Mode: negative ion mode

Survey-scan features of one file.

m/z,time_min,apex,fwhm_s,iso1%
180.904,0.05,5.1e0,2,-
134.988,0.06,1.3e1,4,-
469.775,0.08,1.0e1,4,-
158.895,0.11,5.1e0,5,-
183.015,0.12,1.3e1,6,-
161.891,0.13,5.1e0,6,-
129.879,0.13,4.1e0,7,-
205.907,0.14,3.0e0,5,-
145.885,0.15,2.0e0,4,-
180.903,0.20,7.1e0,6,-
148.905,0.20,3.0e0,4,-
115.920,0.21,5.1e0,8,-
262.858,0.24,1.3e1,5,-
162.985,0.24,1.1e1,4,-
118.991,0.25,1.0e1,11,-
146.883,0.25,4.8e0,5,-
160.895,0.26,8.1e0,3,-
156.906,0.26,4.1e0,4,-
322.835,0.26,3.0e0,5,-
134.989,0.27,1.3e1,12,-
427.775,0.28,3.0e0,3,-
129.892,0.29,5.1e0,3,-
142.898,0.30,2.0e0,4,-
162.896,0.30,8.1e0,7,-
265.844,0.30,4.1e0,3,-
181.906,0.30,2.0e0,3,-
262.855,0.31,1.0e1,5,-
162.985,0.32,1.4e1,4,-
174.876,0.32,1.0e1,4,-
101.930,0.32,3.0e0,5,-
159.893,0.33,6.1e0,4,-
142.894,0.33,4.1e0,4,-
176.831,0.33,3.0e0,4,-
145.925,0.35,8.9e0,2,-
469.752,0.36,5.1e0,5,-
103.921,0.36,1.4e1,5,-
178.846,0.36,5.1e0,5,-
118.938,0.36,3.0e0,5,-
156.889,0.37,7.1e0,4,-
117.936,0.37,7.1e0,2,-
154.908,0.37,3.0e0,4,-
146.941,0.38,1.5e1,4,-
183.021,0.38,1.3e1,5,-
129.885,0.38,6.0e0,4,-
162.981,0.39,1.4e1,6,-
190.932,0.40,1.5e1,3,-
100.937,0.40,3.0e0,5,-
347.793,0.40,2.0e0,4,-
146.934,0.41,1.7e1,5,-
143.898,0.41,2.0e0,4,-
467.797,0.41,2.0e0,4,-
183.016,0.42,1.9e1,8,-
112.988,0.42,7.1e0,4,-
103.919,0.43,1.0e1,3,-
100.937,0.43,3.0e0,5,-
235.923,0.43,3.0e0,3,-
263.866,0.45,1.1e1,5,-
178.970,0.45,9.1e0,3,-
656.719,0.45,3.0e0,5,-
134.987,0.46,1.2e1,5,-
159.891,0.47,8.3e0,3,-
100.956,0.47,4.1e0,4,-
144.952,0.47,3.0e0,4,-
183.017,0.48,1.5e1,12,-
342.803,0.48,3.0e0,4,-
105.937,0.48,2.0e0,4,-
173.877,0.51,1.7e1,5,-
160.890,0.51,8.1e0,4,-
103.921,0.52,1.3e1,6,-
100.930,0.53,6.1e0,9,-
218.871,0.54,7.2e0,6,-
118.996,0.54,7.1e0,8,-
115.919,0.55,7.1e0,4,-
129.884,0.55,3.0e0,6,-
162.898,0.57,7.9e0,6,-
206.975,0.57,2.0e1,5,-
173.870,0.58,1.4e1,5,-
323.909,0.58,4.1e0,8,-
145.881,0.59,4.1e0,3,-
469.765,0.60,4.1e0,5,-
116.928,0.62,3.0e1,10,-
150.982,0.63,2.0e0,3,-
457.804,0.63,2.0e0,6,-
164.900,0.66,6.1e0,3,-
162.983,0.67,2.6e1,3,-
128.930,0.67,4.1e0,3,-
118.991,0.68,1.3e1,6,-
115.920,0.68,8.6e0,3,-
231.916,0.70,1.9e1,3,-
146.959,0.71,2.5e1,4,-
1204.769,0.72,2.9e1,3,-
458.864,0.72,2.4e1,4,-
815.853,0.72,2.0e1,3,-
145.933,0.72,1.6e1,4,-
990.800,0.73,3.1e1,3,-
198.955,0.73,2.5e1,4,-
1105.769,0.73,2.0e1,3,-
153.998,0.87,2.4e1,5,-
367.102,0.89,1.5e1,3,-
604.992,0.90,2.1e1,4,-
